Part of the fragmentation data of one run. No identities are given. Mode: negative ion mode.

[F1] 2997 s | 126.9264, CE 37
126.9055 100
127.0492 1

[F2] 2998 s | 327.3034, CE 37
55.4052 5
55.7339 5
58.7944 5
70.4956 5
70.7018 5
71.2565 19
73.4585 5
101.1818 5
101.1892 5
103.1972 6
126.9053 100
192.4636 5
270.5063 5
309.0856 6

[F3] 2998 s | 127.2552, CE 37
126.9052 100

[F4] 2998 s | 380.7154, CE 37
126.9053 100
380.7156 11

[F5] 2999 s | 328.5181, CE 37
126.9053 100
254.8183 1

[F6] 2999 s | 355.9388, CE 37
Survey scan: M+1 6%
70.7745 1
126.9053 100
254.8185 1

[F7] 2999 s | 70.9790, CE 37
50.5423 100

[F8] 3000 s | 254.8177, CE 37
126.9054 100
254.8182 12

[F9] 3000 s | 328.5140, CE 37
126.9054 100
254.8182 1

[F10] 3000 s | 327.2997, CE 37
50.7125 5
59.1671 6
62.9203 7
106.7322 6
125.2475 6
126.9055 100
144.6497 6
290.6525 7
313.1540 7

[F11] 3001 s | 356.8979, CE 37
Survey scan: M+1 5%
71.3444 2
126.9055 100

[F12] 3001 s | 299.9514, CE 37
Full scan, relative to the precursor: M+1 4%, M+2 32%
98.9494 50
126.9054 100
254.8171 6

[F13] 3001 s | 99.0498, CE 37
82.9544 100
99.0487 24

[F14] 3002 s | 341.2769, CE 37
99.9055 4
123.0122 4
126.9053 100
218.7652 4
241.0385 4
314.9729 4

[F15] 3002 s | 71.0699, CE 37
61.4818 100

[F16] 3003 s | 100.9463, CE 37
84.9514 4
100.9463 100

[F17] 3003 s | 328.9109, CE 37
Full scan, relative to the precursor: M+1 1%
126.9053 100

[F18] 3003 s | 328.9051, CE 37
126.9055 100
254.8186 1

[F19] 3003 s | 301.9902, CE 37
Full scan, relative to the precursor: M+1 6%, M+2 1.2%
100.9464 13
102.0567 4
126.9054 100

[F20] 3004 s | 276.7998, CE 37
126.9054 100
276.8001 94

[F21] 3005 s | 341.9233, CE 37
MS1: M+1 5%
126.9054 100

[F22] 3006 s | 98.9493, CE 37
71.0089 1
82.9545 5
98.9494 100

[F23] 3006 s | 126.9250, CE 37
126.9054 100
127.0498 1

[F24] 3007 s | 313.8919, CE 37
71.0169 2
71.0212 3
98.9493 13
126.9054 100
254.8180 1

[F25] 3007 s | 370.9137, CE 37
63.3659 1
72.5614 1
126.9054 100
254.8186 1

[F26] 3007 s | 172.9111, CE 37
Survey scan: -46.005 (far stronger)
55.4172 86
56.2870 81
81.6000 78
82.3634 86
85.0293 90
94.8351 100
106.8399 79

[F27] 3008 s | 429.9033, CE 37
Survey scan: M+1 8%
50.1558 2
69.3628 2
72.4162 3
72.4198 2
126.9054 100
136.2299 2
136.2893 2
146.9213 2
286.2015 2

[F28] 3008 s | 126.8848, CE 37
126.9055 100
127.0490 1

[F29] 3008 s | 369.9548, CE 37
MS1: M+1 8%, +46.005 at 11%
83.9591 1
126.9054 100

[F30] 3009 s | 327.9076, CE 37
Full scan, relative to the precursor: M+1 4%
126.9055 100
254.8181 1

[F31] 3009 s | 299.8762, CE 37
98.9493 22
126.9053 100
254.8184 5

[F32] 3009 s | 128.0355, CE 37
74.3289 18
120.1709 19
128.0358 100

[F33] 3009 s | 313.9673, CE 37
98.9495 13
126.9055 100
254.8183 1

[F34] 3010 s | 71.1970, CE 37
51.0974 100
54.1156 91
55.2614 90
61.7326 89

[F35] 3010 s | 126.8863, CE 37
126.9054 100
127.0517 1

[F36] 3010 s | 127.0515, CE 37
126.9054 100

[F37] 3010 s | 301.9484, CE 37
100.9464 13
102.0560 4
126.9053 100

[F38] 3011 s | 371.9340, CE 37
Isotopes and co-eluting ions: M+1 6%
126.9054 100

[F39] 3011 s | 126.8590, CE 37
126.9054 100
127.0496 1

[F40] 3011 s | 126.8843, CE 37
126.9054 100
127.0516 1

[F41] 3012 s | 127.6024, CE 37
72.4142 100

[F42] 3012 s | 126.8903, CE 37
126.9052 100
127.0495 1

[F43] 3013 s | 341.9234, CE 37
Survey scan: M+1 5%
126.9054 100

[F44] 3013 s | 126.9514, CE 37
126.9055 100
127.0483 1

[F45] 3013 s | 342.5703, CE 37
126.9055 100
254.8188 1

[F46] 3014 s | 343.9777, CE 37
51.1035 3
70.6037 24
74.6200 3
75.5132 3
90.0224 3
98.9494 28
107.6928 4
126.9054 100
130.1952 4

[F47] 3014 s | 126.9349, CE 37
126.9054 100
127.0498 1

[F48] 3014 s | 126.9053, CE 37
126.9054 100

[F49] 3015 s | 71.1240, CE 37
60.1765 79
62.0313 100

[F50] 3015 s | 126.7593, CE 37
126.9054 100

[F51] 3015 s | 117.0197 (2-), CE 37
51.6585 14
60.2084 13
61.1074 12
61.7452 14
73.0296 100
77.0648 15
213.5688 13

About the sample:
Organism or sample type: Mus musculus
Instrument: Thermo Q Exactive Plus Orbitrap
This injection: time: 60 min after glutamine; treatment: 5 mM glutamine resupply after glutamine-free medium; genotype: wild type; material: primary hepatocytes; chromatography: Other; HILICpak VT50 2D column (150 mm x 2.0 mm, 5 µm particle size, Shodex, Japan)
Project: GLS2KO vs WT mouse hepatocytes
Accession: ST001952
